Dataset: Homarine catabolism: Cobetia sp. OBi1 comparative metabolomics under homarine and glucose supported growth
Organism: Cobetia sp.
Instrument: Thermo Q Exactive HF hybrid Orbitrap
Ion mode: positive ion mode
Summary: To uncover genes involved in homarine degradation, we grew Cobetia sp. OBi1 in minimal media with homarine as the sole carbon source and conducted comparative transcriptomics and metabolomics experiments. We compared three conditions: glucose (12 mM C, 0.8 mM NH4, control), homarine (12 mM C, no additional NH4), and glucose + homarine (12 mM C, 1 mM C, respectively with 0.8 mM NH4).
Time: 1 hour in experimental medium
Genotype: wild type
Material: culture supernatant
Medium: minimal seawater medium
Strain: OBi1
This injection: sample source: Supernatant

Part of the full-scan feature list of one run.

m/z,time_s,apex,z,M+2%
122.007,640,1.7e4,-,-
227.368,640,1.7e4,-,-
215.089,641,3.0e4,-,-
161.129,641,2.5e4,-,-
197.097,641,2.3e4,-,-
454.018,641,2.2e4,-,-
101.072,642,1.3e5,-,-
474.998,642,4.5e4,-,-
82.053,642,3.1e4,-,-
416.052,642,2.9e4,-,-
65.027,642,2.1e4,-,-
139.087,642,2.1e4,-,-
161.092,643,1.4e5,-,-
169.059,643,7.6e4,-,-
376.042,643,4.4e4,-,-
102.034,643,4.1e4,-,-
468.990,643,2.1e4,-,-
227.371,643,2.1e4,-,-
154.087,643,2.0e4,-,-
436.343,643,1.8e4,-,-
430.037,643,1.8e4,-,-
113.060,643,1.7e4,-,-
564.144,644,3.2e4,-,-
453.016,645,1.5e5,-,-
357.099,645,2.8e4,-,-
357.203,645,2.8e4,-,-
385.176,645,2.5e4,-,-
613.136,645,2.4e4,-,-
765.071,645,2.1e4,-,-
150.103,645,2.0e4,-,-
244.264,645,1.9e4,-,-
273.127,645,1.6e4,-,-
352.059,646,1.1e5,-,-
397.020,646,8.1e4,-,-
171.077,646,4.6e4,-,-
705.105,646,3.8e4,-,-
634.967,646,3.1e4,-,-
371.328,646,2.6e4,-,-
140.071,646,2.3e4,-,-
221.017,646,2.2e4,-,-
355.935,646,1.8e4,-,-
381.080,646,1.6e4,-,-
591.155,647,6.7e4,-,-
509.011,647,5.4e4,-,-
391.012,647,3.3e4,-,-
140.038,647,2.4e4,-,-
134.082,647,2.2e4,-,-
113.046,647,2.1e4,-,-
128.107,647,2.0e4,-,-
68.050,647,1.6e4,-,-
241.004,647,1.6e4,-,-
323.057,648,2.0e4,-,-
111.040,648,2.0e4,-,-
137.071,648,1.9e4,-,-
429.017,648,1.7e4,-,-
176.092,648,3.4e4,-,-
241.111,648,2.7e4,-,-
669.132,648,2.3e4,-,-
82.015,648,1.9e4,-,-
199.054,648,1.7e4,-,-
159.150,648,1.7e4,-,-
382.131,649,1.4e5,-,-
141.047,649,1.3e5,-,-
120.066,649,6.3e4,-,-
352.260,649,2.0e4,-,-
172.097,649,1.7e4,-,-
217.082,650,1.1e5,-,-
140.127,650,2.1e4,-,-
355.369,650,1.9e4,-,-
436.343,650,1.7e4,-,-
140.107,651,2.1e4,-,-
239.064,652,5.6e4,-,-
173.092,652,3.6e4,-,-
193.095,652,2.1e4,-,-
162.077,652,2.0e4,-,-
227.368,653,1.9e4,-,-
61.062,654,1.7e4,-,-
220.170,654,1.7e4,-,-
148.087,656,2.7e4,-,-
246.243,657,2.1e4,-,-
536.166,658,1.8e4,-,-
227.212,658,1.8e4,-,-
452.882,659,2.1e4,-,-
189.087,659,2.0e4,-,-
107.967,659,1.8e4,-,-
288.944,659,1.7e4,-,-
316.189,660,3.7e4,-,-
212.213,660,2.5e4,-,-
140.144,660,2.0e4,-,-
317.046,660,1.7e4,-,-
143.011,660,1.6e4,-,-
154.098,661,1.7e4,-,-
132.077,661,5.1e4,-,-
477.206,661,2.0e4,-,-
160.074,662,4.3e4,-,-
197.112,662,2.8e4,-,-
151.062,663,3.7e4,-,-
181.059,663,1.8e4,-,-
106.050,664,7.6e4,-,-
188.128,664,1.7e4,-,-
158.097,664,1.6e4,-,-
129.066,665,1.0e5,-,-
137.071,665,2.1e4,-,-
107.050,665,1.6e4,-,-
161.081,666,3.5e4,-,-
133.064,666,2.0e4,-,-
198.149,666,1.8e4,-,-
123.081,666,1.8e4,-,-
159.149,666,1.7e4,-,-
170.043,667,2.5e4,-,-
251.985,667,1.9e4,-,-
227.369,667,1.8e4,-,-
339.066,667,1.7e4,-,-
233.039,668,2.2e4,-,-
361.060,668,1.8e4,-,-
216.980,668,1.7e4,-,-
386.160,669,6.4e4,-,-
408.129,669,2.3e4,-,-
252.084,670,3.2e4,-,-
227.034,671,3.5e4,-,-
226.038,672,9.9e4,-,-
171.077,672,8.4e4,-,-
217.130,672,5.6e4,-,-
398.041,672,4.5e4,-,-
214.007,672,4.2e4,-,-
317.084,672,2.6e4,-,-
383.400,672,2.0e4,-,-
456.883,672,1.8e4,-,-
211.057,672,1.7e4,-,-
335.979,673,3.3e4,-,-
207.999,673,2.7e4,-,-
108.056,673,1.7e4,-,-
268.061,674,2.8e4,-,-
61.062,674,1.8e4,-,-
113.046,674,1.7e4,-,-
167.107,674,1.6e4,-,-
141.066,675,1.8e4,-,-
164.137,675,1.6e4,-,-
270.149,675,1.6e4,-,-
100.040,675,1.7e4,-,-
132.102,677,1.2e5,-,-
249.016,677,2.4e4,-,-
122.027,677,1.7e4,-,-
145.986,678,1.9e4,-,-
219.098,679,2.6e4,-,-
343.187,679,1.9e4,-,-
146.093,684,1.3e5,-,-
317.046,684,1.9e4,-,-
90.056,685,1.4e5,-,-
133.063,685,1.8e4,-,-
346.010,686,3.4e4,-,-
76.040,687,8.7e4,-,-
478.866,687,3.2e4,-,-
375.938,688,2.0e4,-,-
150.103,688,1.7e4,-,-
318.080,689,4.3e4,-,-
158.082,689,4.1e4,-,-
88.040,689,2.2e4,-,-
136.076,689,2.0e4,-,-
165.071,690,2.4e4,-,-
355.935,690,1.7e4,-,-
134.045,691,1.0e5,-,-
175.108,691,8.9e4,-,-
103.051,691,6.2e4,-,-
162.077,691,2.8e4,-,-
117.066,692,6.8e4,-,-
132.077,692,5.5e4,-,-
122.548,692,3.5e4,-,-
294.973,692,2.8e4,-,-
178.009,692,1.7e4,-,-
317.057,692,1.7e4,-,-
105.043,693,9.4e4,-,-
552.872,693,2.9e4,-,-
100.040,693,1.8e4,-,-
352.910,694,1.8e4,-,-
299.944,694,1.6e4,-,-
137.984,695,4.7e4,-,-
473.898,695,1.6e4,-,-
97.040,695,7.2e4,-,-
86.097,695,3.2e4,-,-
137.057,695,2.8e4,-,-
113.046,695,2.4e4,-,-
195.123,695,2.2e4,-,-
135.067,695,2.0e4,-,-
381.080,695,2.0e4,-,-
140.144,695,2.0e4,-,-
318.113,695,1.8e4,-,-
96.056,697,9.0e4,-,-
120.056,697,5.3e4,-,-
123.056,697,4.3e4,-,-
85.052,697,4.2e4,-,-
84.082,697,3.1e4,-,-
97.052,697,2.8e4,-,-
70.041,697,2.4e4,-,-
71.050,697,2.4e4,-,-
87.045,697,2.2e4,-,-
126.103,697,2.0e4,-,-
375.117,697,1.9e4,-,-
108.045,697,1.7e4,-,-
107.061,697,4.9e4,-,-
